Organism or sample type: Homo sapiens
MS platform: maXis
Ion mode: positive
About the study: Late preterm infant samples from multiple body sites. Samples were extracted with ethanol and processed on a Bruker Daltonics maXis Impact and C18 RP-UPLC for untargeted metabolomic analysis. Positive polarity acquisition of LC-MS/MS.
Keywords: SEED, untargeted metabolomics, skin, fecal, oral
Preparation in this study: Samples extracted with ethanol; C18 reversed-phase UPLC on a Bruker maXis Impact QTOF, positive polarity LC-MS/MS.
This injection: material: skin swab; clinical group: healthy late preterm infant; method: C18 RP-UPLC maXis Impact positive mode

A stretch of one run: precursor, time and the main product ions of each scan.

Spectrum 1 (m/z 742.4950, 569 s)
strong (>30%): 742.4986
medium (5-30%): 115.0758 117.0920 157.1220 175.1329 233.1759 387.2381 389.2472 445.2827 447.2980 505.3353 621.4182 679.4709 737.5019

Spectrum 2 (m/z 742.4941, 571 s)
strong (>30%): 742.4960
medium (5-30%): 115.0749 117.0943 186.1256 447.2892 505.3433 563.3687
weak (<5%): 311.1868 337.1092 445.2766 503.3312 619.4138 621.4189 679.4697

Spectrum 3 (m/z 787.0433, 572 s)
strong (>30%): 787.0419
weak (<5%): 108.0852 117.0893 175.1320 337.1021 389.2462 447.2957 448.2960 505.3329 563.3813 622.4207 679.4568 737.5020 785.5349

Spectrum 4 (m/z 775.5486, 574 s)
strong (>30%): 117.0923 157.1226 175.1348 186.1238 233.1737 331.2084 389.2504 447.2952 505.3331 506.3391 563.3774 621.4195 679.4583 737.5050

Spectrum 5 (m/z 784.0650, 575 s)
strong (>30%): 117.0929 157.1028 175.1292 186.1246 233.1745 313.1953 337.1069 389.2516 447.2925 505.3350 563.3754 621.4147 679.4630 737.5041

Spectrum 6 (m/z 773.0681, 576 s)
strong (>30%): 115.0764 117.0914 175.1337 186.1255 233.1732 387.2357 389.2534 447.2949 505.3351 563.3754 621.4210 679.4603 737.5067
medium (5-30%): 331.2082

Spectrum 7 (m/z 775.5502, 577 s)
strong (>30%): 115.0755 117.0912 175.1337 389.2519 447.2925 505.3350 561.3601 563.3776 621.4229 679.4606 737.5049
medium (5-30%): 157.1206 445.2775 503.3188

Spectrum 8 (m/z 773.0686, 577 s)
strong (>30%): 115.0771 117.0916 157.1049 175.1330 186.1231 233.1758 389.2511 447.2924 505.3383 563.3791 621.4211 679.4625 737.5059 771.5189

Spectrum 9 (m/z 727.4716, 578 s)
strong (>30%): 727.4719
medium (5-30%): 117.0919 195.1498 704.9717 725.4899 725.8362

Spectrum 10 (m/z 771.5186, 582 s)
strong (>30%): 771.5153
medium (5-30%): 115.0771 175.1321 186.1279 331.2130 371.2401 389.2542 445.2807 447.2953 505.3331 563.3744 621.4297 679.4627 737.5136

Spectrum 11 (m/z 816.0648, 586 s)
strong (>30%): 816.0635
medium (5-30%): 814.5496
weak (<5%): 117.0910 157.1052 186.1220 215.1562 337.1033 389.2520 447.2937 505.3349 563.3778 621.4177 737.5104 795.5585

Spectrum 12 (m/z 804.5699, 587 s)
strong (>30%): 117.0916 157.1219 175.1322 186.1248 233.1730 389.2503 447.2932 448.2961 505.3363 563.3780 621.4214 679.4653 737.5062 795.5450

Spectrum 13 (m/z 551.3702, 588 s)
strong (>30%): 551.3694
medium (5-30%): 174.0709 175.0722 203.0936 232.1169 247.0495 251.0574 307.1052 447.3026

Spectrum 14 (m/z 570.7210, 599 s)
strong (>30%): 570.7189
medium (5-30%): 203.0933
weak (<5%): 155.0770 174.0714 175.0694 232.1179 233.1096 249.0639 337.1073 365.1310 423.2107 505.3248

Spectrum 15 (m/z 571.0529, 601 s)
strong (>30%): 571.0511
weak (<5%): 174.0696 175.0701 211.0300 232.1179 337.1036 389.2545 569.4825

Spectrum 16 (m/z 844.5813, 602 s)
strong (>30%): 844.5844
weak (<5%): 117.0889 157.1018 175.1352 186.1235 337.1075 389.2487 447.2933 505.3308 621.4229 679.4658 737.4924 795.5525

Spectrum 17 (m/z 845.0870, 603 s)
strong (>30%): 845.0854
medium (5-30%): 843.5767
weak (<5%): 175.1324 233.1718 337.0994 563.3784 737.4977

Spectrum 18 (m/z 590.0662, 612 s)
strong (>30%): 590.0660
weak (<5%): 155.0787 174.0734 203.0920 209.0269 232.1149 233.1088 247.0464 249.0645 251.0596 310.3097 447.2966 505.3287 563.3752

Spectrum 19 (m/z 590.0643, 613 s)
strong (>30%): 590.0646
weak (<5%): 174.0720 183.0722 204.0895 232.1131 249.0690 423.1913 447.2971 481.2267 505.3341 587.5465

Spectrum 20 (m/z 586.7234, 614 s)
strong (>30%): 174.0746 175.0683 203.0927 249.0580 261.1332 262.1324 389.2521 438.2925 438.7855 447.2951 448.2961 467.3114 475.9966 558.0167

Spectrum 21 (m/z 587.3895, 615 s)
strong (>30%): 155.0792 174.0727 203.0922 204.0885 232.1135 249.0597 290.1560 481.2382 558.0067
medium (5-30%): 261.1361

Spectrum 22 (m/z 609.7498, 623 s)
strong (>30%): 609.7466
weak (<5%): 108.0880 117.0927 174.0730 175.0725 175.1320 203.0929 204.0899 233.1159 261.1354 351.2259 380.2504 389.2526 505.3375

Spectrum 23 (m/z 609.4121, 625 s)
strong (>30%): 609.4117
weak (<5%): 115.0810 174.0726 175.0704 203.0911 232.1125 249.0627 380.2518 389.2499 447.2934 467.3112 481.2306 505.3376 563.3829

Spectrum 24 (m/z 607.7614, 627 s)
strong (>30%): 155.0789 174.0712 175.0699 175.1327 186.1254 203.0922 232.1146 261.1296 342.2154 389.2512 447.2978 505.3312 563.3768
medium (5-30%): 481.2304

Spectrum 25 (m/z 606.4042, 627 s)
strong (>30%): 117.0901 203.0928 204.0913 232.1124 261.1372 351.2217 380.2410 389.2537 438.2913 447.2933 467.3035 467.8143 505.3355 563.3839

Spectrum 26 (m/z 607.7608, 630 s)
strong (>30%): 117.0930 155.0784 174.0715 203.0932 232.1140 249.0633 389.2490 409.2633 438.2901 447.2979 481.2343 483.2242 539.2802 563.3827

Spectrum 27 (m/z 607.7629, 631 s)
strong (>30%): 99.0814 117.0926 155.0800 174.0742 175.0715 175.1323 203.0924 232.1073 389.2509 564.3998

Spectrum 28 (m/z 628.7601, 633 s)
strong (>30%): 628.7597
medium (5-30%): 447.2936
weak (<5%): 155.0797 232.1143 286.8811 409.7693 505.3383 626.0340

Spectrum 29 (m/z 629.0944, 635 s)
strong (>30%): 629.0951
weak (<5%): 155.0779 204.0906 232.1140 268.8716 286.8852 380.2447 389.2556 409.2700 445.2816 447.2881 563.3776 621.4303

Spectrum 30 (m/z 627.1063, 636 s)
strong (>30%): 624.0341
medium (5-30%): 117.0910 203.0939 380.2467 389.2505 447.2932 505.3392 542.0101 563.3797 623.0317 625.0399
weak (<5%): 261.1361 467.3090 624.3796

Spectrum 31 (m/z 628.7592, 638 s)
strong (>30%): 628.7593
weak (<5%): 155.0815 174.0717 203.0922 232.1177 286.8839 389.2491 438.2891 447.2948 467.3072 505.3382 563.3782 603.4017 621.4125

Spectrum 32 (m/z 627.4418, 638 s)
strong (>30%): 624.0345
medium (5-30%): 117.0927 174.0715 203.0938 389.2542 409.2725 438.2868 447.2918 505.3374 525.3550 563.3779 621.4191 623.0399 625.0356

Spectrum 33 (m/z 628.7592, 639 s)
strong (>30%): 628.7591
weak (<5%): 117.0918 174.0700 203.0940 232.1128 261.1335 380.2412 389.2555 447.2902 467.3055 505.3380 563.3788 564.3774 621.4165

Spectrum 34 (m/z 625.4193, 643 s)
strong (>30%): 622.0297
medium (5-30%): 540.0056 623.0322
weak (<5%): 477.9898

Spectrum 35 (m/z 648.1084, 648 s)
strong (>30%): 648.1050
medium (5-30%): 337.1047
weak (<5%): 155.0779 174.0711 203.0965 338.1065 389.2495 438.2861 447.2923 496.3211 505.3377 525.3468 563.3735 621.4229

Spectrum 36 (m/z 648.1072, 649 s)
strong (>30%): 337.1050 648.1072
medium (5-30%): 447.2905
weak (<5%): 175.1324 232.1131 338.1103 371.2406 409.2701 438.2868 496.3308 496.8347 505.3318 563.3732 621.4227

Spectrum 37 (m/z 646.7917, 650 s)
strong (>30%): 337.1031 389.2518 447.2928
medium (5-30%): 174.0719 203.0935 233.1126 313.2004 351.2215 409.7731 467.3044 467.8165 505.3409 563.3775 621.4175

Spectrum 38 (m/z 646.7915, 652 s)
strong (>30%): 232.1148 337.1056 409.2650 447.2921 467.3052 505.3362
medium (5-30%): 155.0801 313.2006 380.2497 389.2529 438.2866 496.3260 563.3770 621.4181

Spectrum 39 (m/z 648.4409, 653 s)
strong (>30%): 648.4407
medium (5-30%): 337.1046
weak (<5%): 338.1080 371.2436 380.7489 389.2495 409.2682 409.7707 438.2843 447.2972 467.3134 505.3364 563.3682 621.4183

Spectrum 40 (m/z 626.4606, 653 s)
strong (>30%): 623.0325
medium (5-30%): 541.0077 624.0339
weak (<5%): 623.3757

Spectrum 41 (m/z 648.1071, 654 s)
strong (>30%): 648.1065
medium (5-30%): 337.1058
weak (<5%): 117.0916 313.1995 380.2447 389.2517 409.2670 438.2891 447.2968 496.3320 505.3316 525.3524 563.3750 621.4188

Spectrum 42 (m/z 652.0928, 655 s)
strong (>30%): 648.4421 648.7753 649.1115
medium (5-30%): 337.1042 338.1102 648.1083 649.4444 649.7775

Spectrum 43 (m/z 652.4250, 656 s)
strong (>30%): 337.1033 648.7772 649.1095 649.4440
medium (5-30%): 338.1095 648.4489 649.7773 650.1184
weak (<5%): 505.3391

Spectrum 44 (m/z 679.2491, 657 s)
strong (>30%): 337.1042 365.1362
medium (5-30%): 270.8681 288.8790 338.1074 366.1406 677.4142
weak (<5%): 290.8783 365.0852

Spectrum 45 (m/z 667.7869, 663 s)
strong (>30%): 667.7882
medium (5-30%): 389.2537 409.2680 505.3344
weak (<5%): 117.0918 175.1343 215.1437 380.2435 438.2844 447.2949 467.3057 467.8118 496.3252 563.3781

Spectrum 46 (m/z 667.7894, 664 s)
strong (>30%): 667.7886
weak (<5%): 117.0900 232.1157 351.2227 380.7448 389.2508 438.2924 447.2953 467.3039 496.8300 505.3376 525.3418 563.3710 621.4269

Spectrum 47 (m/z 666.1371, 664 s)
strong (>30%): 157.1043 175.1342 204.0882 215.1427 232.1134 389.2523 409.2722 409.7675 438.2834 447.2914 467.3119 496.3283 505.3354 563.3767

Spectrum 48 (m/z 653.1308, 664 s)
strong (>30%): 337.1042
medium (5-30%): 108.0867 115.0763 117.0906 137.1100 157.1232 166.1260 233.1728 338.1077 389.2507 447.2883 505.3333 563.3732 621.4118

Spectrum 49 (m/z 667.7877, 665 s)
strong (>30%): 667.7883
weak (<5%): 117.0920 175.1338 380.2442 380.7464 389.2505 438.2870 447.2936 467.3067 496.3363 505.3344 525.3461 563.3766 621.4218

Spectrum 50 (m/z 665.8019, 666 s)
strong (>30%): 117.0915 175.1314 186.1260 313.2003 380.2425 389.2522 409.2702 438.2869 447.2925 467.3091 496.3290 505.3316 563.3656 621.4202

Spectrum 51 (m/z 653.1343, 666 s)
strong (>30%): 337.1053
medium (5-30%): 99.0808 108.0868 115.0767 117.0927 157.1238 166.1286 175.1349 233.1737 338.1091 389.2511 447.2954 505.3367 563.3766

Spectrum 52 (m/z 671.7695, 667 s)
strong (>30%): 668.1222 668.4573 668.7902
medium (5-30%): 286.8797 667.7870 669.1278
weak (<5%): 174.0706 669.9285

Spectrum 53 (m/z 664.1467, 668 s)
strong (>30%): 117.0909 175.1324 380.2472 389.2502 409.2675 438.2837 438.7871 447.2933 467.3076 467.8110 496.3267 505.3354 563.3752 621.4146

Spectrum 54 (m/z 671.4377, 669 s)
strong (>30%): 667.7892 668.1230 668.4556
medium (5-30%): 668.7922
weak (<5%): 667.4536 669.1185

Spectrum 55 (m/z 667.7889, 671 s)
strong (>30%): 667.7887
weak (<5%): 117.0928 351.2242 380.2488 389.2527 409.2672 438.2873 447.2943 467.3061 496.3310 505.3343 563.3766 621.4169 622.4222

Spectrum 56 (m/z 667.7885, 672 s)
strong (>30%): 667.7881
weak (<5%): 175.1319 380.2477 389.2523 409.2684 438.2845 438.7898 447.2928 467.3106 505.3336 525.3514 554.3725 563.3781 621.4189

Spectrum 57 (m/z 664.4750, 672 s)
strong (>30%): 117.0919 342.2191 380.2463 389.2532 409.2672 438.2900 438.7861 447.2904 467.3050 467.8123 505.3341 525.8472 563.3726 621.4192

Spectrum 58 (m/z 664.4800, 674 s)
strong (>30%): 117.0916 342.2205 380.2471 389.2542 409.2685 438.2870 447.2944 467.3072 467.8146 496.3318 505.3364 525.3522 563.3790 621.4215

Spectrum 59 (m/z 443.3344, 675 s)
strong (>30%): 443.3346
medium (5-30%): 259.0350 352.6776 353.6766 354.1811 354.6888

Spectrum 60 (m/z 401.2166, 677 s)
strong (>30%): 399.3085
medium (5-30%): 115.9646 116.9721 135.9706 264.1012 352.6789 353.1771 353.6683
weak (<5%): 117.9586
